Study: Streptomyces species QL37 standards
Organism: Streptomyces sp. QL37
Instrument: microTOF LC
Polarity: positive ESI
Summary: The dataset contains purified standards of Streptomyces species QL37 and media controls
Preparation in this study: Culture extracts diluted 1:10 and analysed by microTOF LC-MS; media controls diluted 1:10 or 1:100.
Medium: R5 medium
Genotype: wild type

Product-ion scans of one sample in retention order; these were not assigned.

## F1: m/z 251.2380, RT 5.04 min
Peak m/z: 95.047, 152.062, 153.068, 168.057, 169.064, 175.016, 179.056, 215.026, 216.033, 233.038
intensity: 23, 100, 53, 19, 19, 42, 10, 47, 10, 51

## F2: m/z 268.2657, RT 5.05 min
Peak m/z: 95.083, 103.074, 213.039, 225.043, 226.041, 229.219, 239.061, 240.067, 241.074, 242.077
intensity: 34, 21, 49, 14, 13, 100, 16, 12, 78, 25

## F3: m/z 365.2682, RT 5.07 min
Peak m/z: 149.007, 153.071, 233.032, 251.048, 252.051, 307.193, 325.207, 326.214, 343.218, 365.271
intensity: 6, 7, 11, 92, 11, 22, 27, 11, 14, 100

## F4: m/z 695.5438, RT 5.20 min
Peak m/z: 261.079, 291.104, 343.203, 347.091, 353.268, 354.270, 356.265, 365.268, 366.271, 367.275
intensity: 2, 7, 2, 3, 47, 11, 3, 100, 23, 2

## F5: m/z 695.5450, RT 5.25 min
Peak m/z: 231.144, 261.081, 291.102, 350.259, 353.267, 354.271, 362.267, 363.276, 365.267, 366.268
intensity: 6, 4, 14, 5, 79, 19, 7, 5, 100, 29

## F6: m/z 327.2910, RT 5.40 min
Peak m/z: 89.049, 93.065, 95.080, 97.092, 109.101, 123.113, 134.097, 271.265, 272.263, 327.286
intensity: 6, 6, 10, 7, 6, 7, 4, 22, 4, 100

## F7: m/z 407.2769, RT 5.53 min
Peak m/z: 120.077, 121.085, 319.116, 325.285, 326.276, 327.286, 368.338, 369.313, 405.315, 407.277
intensity: 17, 8, 7, 8, 7, 12, 8, 11, 8, 100

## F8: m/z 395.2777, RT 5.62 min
Peak m/z: 95.076, 170.999, 265.254, 313.278, 393.294, 395.280
intensity: 4, 4, 5, 15, 20, 100

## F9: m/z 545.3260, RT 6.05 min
Peak m/z: 163.156, 271.083, 275.106, 303.106, 304.101, 322.118, 441.797, 510.460, 528.482, 529.474
intensity: 15, 14, 27, 100, 30, 16, 13, 13, 25, 14

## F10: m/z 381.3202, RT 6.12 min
Peak m/z: 95.083, 107.085, 109.096, 111.122, 121.097, 329.318, 331.340, 332.352, 379.300, 381.319
intensity: 14, 10, 20, 7, 12, 11, 9, 10, 19, 100

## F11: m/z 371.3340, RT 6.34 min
Peak m/z: 109.099, 213.156, 241.200, 253.167, 259.205, 281.224, 368.332, 369.322, 371.333
intensity: 9, 5, 6, 5, 10, 6, 6, 30, 100

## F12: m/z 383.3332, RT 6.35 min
Peak m/z: 95.088, 97.098, 109.099, 175.119, 219.208, 263.258, 331.340, 367.356, 381.324, 383.329
intensity: 8, 10, 9, 8, 12, 7, 8, 8, 23, 100

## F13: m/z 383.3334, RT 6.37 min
Peak m/z: 95.078, 109.104, 231.169, 235.261, 241.129, 333.386, 341.197, 365.328, 381.322, 383.330
intensity: 10, 25, 7, 9, 7, 8, 8, 11, 65, 100

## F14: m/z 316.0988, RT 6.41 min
Peak m/z: 245.082, 247.119, 258.090, 273.081, 274.080, 275.090, 288.112, 290.119, 291.120, 316.099
intensity: 8, 5, 5, 31, 9, 7, 5, 32, 9, 100

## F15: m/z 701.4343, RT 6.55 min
Peak m/z: 397.309, 643.425, 655.950, 667.212, 697.792, 698.479, 698.807, 698.983, 699.487, 701.444
intensity: 6, 6, 5, 5, 7, 100, 9, 67, 35, 74

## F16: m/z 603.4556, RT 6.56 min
Peak m/z: 273.194, 279.191, 291.195, 299.249, 305.214, 306.218, 558.425, 601.462
intensity: 24, 45, 30, 42, 100, 26, 24, 19

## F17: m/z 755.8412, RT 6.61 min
Peak m/z: 389.251, 417.260, 621.914, 751.279, 751.519, 751.711, 752.096, 752.492, 753.512, 755.839
intensity: 4, 5, 4, 4, 5, 4, 5, 9, 9, 100

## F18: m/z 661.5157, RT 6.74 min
Peak m/z: 137.068, 183.074, 417.272, 419.291, 420.291, 431.294, 519.443, 659.504, 659.944, 661.517
intensity: 7, 6, 3, 38, 10, 4, 5, 10, 5, 100

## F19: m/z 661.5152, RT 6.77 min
Peak m/z: 137.066, 419.287, 420.291, 433.288, 483.653, 519.440, 596.468, 659.510, 659.936, 661.512
intensity: 7, 50, 14, 6, 4, 10, 5, 5, 6, 100

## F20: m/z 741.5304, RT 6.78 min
Peak m/z: 482.317, 483.240, 499.314, 519.442, 722.471, 723.520, 739.295, 739.485, 739.885, 741.536
intensity: 9, 11, 21, 21, 11, 15, 15, 34, 9, 100

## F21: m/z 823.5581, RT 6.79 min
Peak m/z: 490.317, 540.341, 569.382, 590.391, 665.442, 723.471, 767.516, 821.038, 821.542, 823.559
intensity: 2, 2, 3, 3, 2, 3, 3, 3, 3, 100

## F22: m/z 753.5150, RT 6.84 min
Peak m/z: 497.272, 498.272, 511.288, 512.297, 577.480, 750.902, 751.108, 751.307, 751.508, 753.513
intensity: 26, 9, 14, 6, 8, 9, 9, 6, 5, 100

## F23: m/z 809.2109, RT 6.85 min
Peak m/z: 277.182, 447.287, 453.292, 491.329, 518.325, 607.396, 620.405, 665.441, 679.448, 809.217
intensity: 9, 8, 7, 6, 7, 7, 8, 10, 7, 100

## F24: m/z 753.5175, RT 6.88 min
Peak m/z: 497.274, 498.268, 511.292, 577.481, 750.251, 750.907, 751.100, 751.302, 751.497, 753.516
intensity: 24, 10, 14, 11, 7, 14, 15, 21, 15, 100

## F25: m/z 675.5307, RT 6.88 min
Peak m/z: 137.068, 138.050, 183.075, 419.283, 431.291, 433.304, 434.308, 533.457, 673.514, 675.528
intensity: 7, 2, 5, 4, 3, 34, 11, 5, 12, 100

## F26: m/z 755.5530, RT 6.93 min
Peak m/z: 217.095, 511.285, 513.330, 514.329, 533.456, 534.453, 737.539, 738.543, 753.513, 755.555
intensity: 10, 9, 32, 8, 23, 12, 25, 11, 31, 100

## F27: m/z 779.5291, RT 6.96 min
Peak m/z: 736.732, 771.911, 775.527, 775.777, 776.034, 776.270, 776.526, 777.275, 777.541, 779.528
intensity: 6, 4, 9, 16, 17, 14, 5, 4, 4, 100

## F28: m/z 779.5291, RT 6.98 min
Peak m/z: 389.250, 431.286, 511.294, 523.288, 742.712, 775.784, 776.025, 776.285, 776.505, 779.538
intensity: 7, 7, 11, 8, 7, 29, 22, 17, 9, 100

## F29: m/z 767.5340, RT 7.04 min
Peak m/z: 497.272, 498.280, 511.289, 525.309, 591.496, 764.859, 765.191, 765.526, 765.855, 767.531
intensity: 37, 13, 16, 17, 9, 28, 37, 46, 20, 100

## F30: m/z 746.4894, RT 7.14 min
Peak m/z: 383.137, 439.203, 440.210, 495.263, 496.266, 551.328, 552.331, 607.386, 608.390, 663.455
intensity: 9, 34, 8, 100, 39, 85, 35, 33, 15, 9

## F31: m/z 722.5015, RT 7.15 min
Peak m/z: 383.140, 439.201, 495.263, 496.272, 551.327, 552.330, 607.385, 608.394, 685.431, 686.436
intensity: 3, 5, 21, 7, 16, 8, 6, 3, 100, 18

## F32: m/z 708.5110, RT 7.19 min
Peak m/z: 439.200, 440.201, 495.265, 496.266, 551.328, 552.339, 553.333, 607.383, 608.395, 663.458
intensity: 21, 11, 100, 73, 85, 50, 16, 45, 28, 17

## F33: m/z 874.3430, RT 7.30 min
Peak m/z: 591.384, 651.429, 818.210, 818.560, 825.565, 839.581, 871.587, 872.254, 872.578, 874.343
intensity: 3, 3, 2, 4, 2, 3, 2, 3, 6, 100

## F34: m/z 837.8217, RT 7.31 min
Peak m/z: 207.128, 605.397, 622.411, 818.218, 820.954, 833.238, 833.574, 833.901, 834.228, 837.822
intensity: 4, 4, 4, 4, 4, 6, 4, 8, 6, 100

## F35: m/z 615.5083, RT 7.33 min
Peak m/z: 373.283, 374.291, 375.293, 387.299, 388.298, 610.662, 613.381, 615.509
intensity: 36, 7, 2, 7, 2, 1, 1, 100

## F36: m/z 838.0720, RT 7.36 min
Peak m/z: 242.276, 244.166, 307.195, 504.834, 593.398, 607.409, 723.475, 781.524, 809.339, 838.070
intensity: 3, 3, 3, 2, 3, 2, 3, 3, 3, 100

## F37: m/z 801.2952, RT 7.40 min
Peak m/z: 453.281, 482.312, 541.860, 556.362, 686.432, 700.945, 743.986, 755.262, 763.111, 801.296
intensity: 6, 5, 7, 4, 4, 6, 5, 5, 5, 100

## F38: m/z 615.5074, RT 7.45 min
Peak m/z: 373.288, 374.283, 387.294, 588.856, 611.901, 615.506
intensity: 53, 17, 8, 3, 9, 100

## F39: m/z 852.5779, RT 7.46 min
Peak m/z: 848.575, 848.827, 849.075, 849.325, 849.582, 850.165, 850.362, 850.567, 850.762, 852.575
intensity: 17, 19, 17, 23, 11, 14, 22, 24, 22, 100

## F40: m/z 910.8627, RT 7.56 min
Peak m/z: 230.152, 359.088, 607.406, 874.337, 874.828, 889.871, 908.108, 908.601, 908.795, 910.868
intensity: 6, 5, 4, 7, 5, 5, 7, 4, 5, 100

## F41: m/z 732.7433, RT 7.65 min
Peak m/z: 307.196, 421.262, 423.253, 575.359, 591.880, 666.455, 695.439, 709.491, 729.010, 732.743
intensity: 4, 3, 4, 4, 4, 5, 5, 4, 5, 100

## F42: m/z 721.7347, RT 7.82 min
Peak m/z: 99.078, 310.869, 504.822, 570.399, 571.252, 685.403, 709.474, 719.479, 719.985, 721.735
intensity: 6, 5, 6, 5, 5, 6, 6, 6, 5, 100

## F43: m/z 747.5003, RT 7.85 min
Peak m/z: 621.423, 700.444, 744.692, 744.889, 745.106, 745.289, 745.503, 745.698, 745.856, 747.500
intensity: 7, 8, 27, 94, 46, 28, 43, 35, 13, 100

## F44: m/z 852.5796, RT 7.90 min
Peak m/z: 548.353, 555.373, 651.431, 828.239, 850.170, 850.365, 850.586, 850.777, 850.967, 852.580
intensity: 4, 3, 4, 3, 4, 6, 8, 5, 4, 100

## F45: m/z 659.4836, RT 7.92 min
Peak m/z: 299.264, 582.614, 591.497, 592.497, 593.510, 657.255
intensity: 5, 9, 100, 43, 10, 6

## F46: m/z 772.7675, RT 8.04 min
Peak m/z: 549.362, 725.248, 736.274, 736.490, 744.674, 745.086, 745.312, 745.498, 753.507, 772.768
intensity: 4, 5, 4, 4, 6, 4, 4, 4, 5, 100

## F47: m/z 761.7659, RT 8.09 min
Peak m/z: 569.370, 607.407, 723.477, 725.066, 745.118, 745.299, 745.514, 745.694, 760.089, 761.765
intensity: 3, 4, 3, 3, 7, 5, 4, 4, 4, 100

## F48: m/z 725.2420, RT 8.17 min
Peak m/z: 459.302, 468.690, 569.367, 685.437, 686.438, 698.422, 721.445, 722.322, 722.483, 725.238
intensity: 4, 4, 4, 18, 9, 4, 4, 6, 4, 100

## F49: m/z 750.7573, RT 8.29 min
Peak m/z: 701.455, 735.895, 736.100, 736.292, 736.494, 736.702, 747.501, 748.111, 748.513, 750.756
intensity: 3, 4, 11, 11, 8, 5, 5, 8, 3, 100

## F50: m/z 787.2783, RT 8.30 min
Peak m/z: 751.004, 774.114, 774.315, 783.115, 783.325, 783.525, 784.513, 785.527, 785.733, 787.286
intensity: 5, 6, 7, 6, 7, 6, 5, 30, 29, 100

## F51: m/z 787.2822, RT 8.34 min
Peak m/z: 751.514, 756.691, 774.111, 774.329, 774.518, 774.726, 783.522, 785.517, 785.729, 787.279
intensity: 5, 4, 6, 8, 10, 5, 9, 31, 47, 100

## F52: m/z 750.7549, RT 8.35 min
Peak m/z: 621.416, 736.094, 736.304, 747.499, 747.701, 747.903, 748.076, 748.302, 748.902, 750.757
intensity: 4, 7, 5, 5, 8, 5, 4, 5, 8, 100

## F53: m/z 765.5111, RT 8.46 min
Peak m/z: 460.802, 736.282, 736.495, 750.762, 751.281, 756.692, 761.773, 762.011, 762.719, 765.515
intensity: 3, 4, 3, 7, 3, 4, 4, 3, 5, 100

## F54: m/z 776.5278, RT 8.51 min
Peak m/z: 765.123, 765.323, 765.516, 773.924, 774.116, 774.322, 774.523, 774.722, 774.931, 776.526
intensity: 6, 13, 9, 9, 25, 19, 21, 16, 8, 100

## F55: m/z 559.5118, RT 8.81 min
Peak m/z: 243.283, 255.131, 442.801, 457.286, 478.809, 495.835, 513.359, 515.314, 522.410, 559.514
intensity: 2, 4, 2, 2, 2, 3, 3, 4, 3, 100

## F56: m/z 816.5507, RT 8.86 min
Peak m/z: 785.924, 801.775, 806.131, 806.337, 813.046, 813.302, 814.537, 814.746, 814.951, 816.548
intensity: 10, 12, 11, 13, 8, 8, 14, 30, 62, 100

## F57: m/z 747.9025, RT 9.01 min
Peak m/z: 540.870, 718.494, 743.495, 744.256, 745.111, 745.294, 745.509, 745.697, 745.898, 747.906
intensity: 5, 6, 5, 13, 12, 14, 17, 15, 11, 100

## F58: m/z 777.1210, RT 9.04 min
Peak m/z: 549.345, 577.379, 754.106, 768.306, 774.310, 774.511, 774.720, 774.904, 775.104, 777.119
intensity: 4, 4, 5, 4, 7, 9, 9, 11, 8, 100

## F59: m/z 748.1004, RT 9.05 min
Peak m/z: 732.499, 736.273, 736.900, 745.091, 745.290, 745.500, 745.691, 745.898, 746.091, 748.102
intensity: 8, 9, 8, 24, 46, 38, 22, 34, 11, 100

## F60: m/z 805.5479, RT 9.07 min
Peak m/z: 776.932, 777.524, 790.781, 791.277, 802.128, 802.279, 803.026, 803.541, 803.753, 805.542
intensity: 6, 4, 5, 5, 6, 5, 5, 8, 5, 100

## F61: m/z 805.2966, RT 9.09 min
Peak m/z: 768.514, 769.023, 775.140, 777.113, 801.536, 801.803, 803.327, 803.544, 803.738, 805.292
intensity: 6, 3, 4, 4, 4, 4, 4, 9, 5, 100

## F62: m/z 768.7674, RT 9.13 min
Peak m/z: 754.095, 756.500, 756.699, 756.901, 765.516, 765.711, 766.105, 766.301, 766.510, 768.762
intensity: 8, 6, 9, 6, 10, 17, 8, 7, 10, 100

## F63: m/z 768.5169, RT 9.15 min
Peak m/z: 756.500, 756.696, 757.116, 765.296, 765.517, 765.710, 765.913, 766.104, 766.323, 768.519
intensity: 6, 13, 6, 7, 16, 14, 10, 10, 6, 100

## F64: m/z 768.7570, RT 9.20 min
Peak m/z: 756.521, 756.708, 765.304, 765.508, 765.701, 765.903, 766.115, 766.310, 766.699, 768.760
intensity: 8, 6, 7, 12, 12, 24, 15, 7, 6, 100

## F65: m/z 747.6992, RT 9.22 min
Peak m/z: 718.860, 736.292, 736.880, 745.092, 745.292, 745.507, 745.698, 745.892, 746.108, 747.703
intensity: 10, 11, 9, 13, 51, 14, 35, 22, 15, 100

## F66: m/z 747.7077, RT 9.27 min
Peak m/z: 732.248, 736.700, 736.879, 745.098, 745.305, 745.498, 745.692, 745.903, 746.107, 747.700
intensity: 21, 14, 21, 31, 36, 31, 70, 39, 26, 100
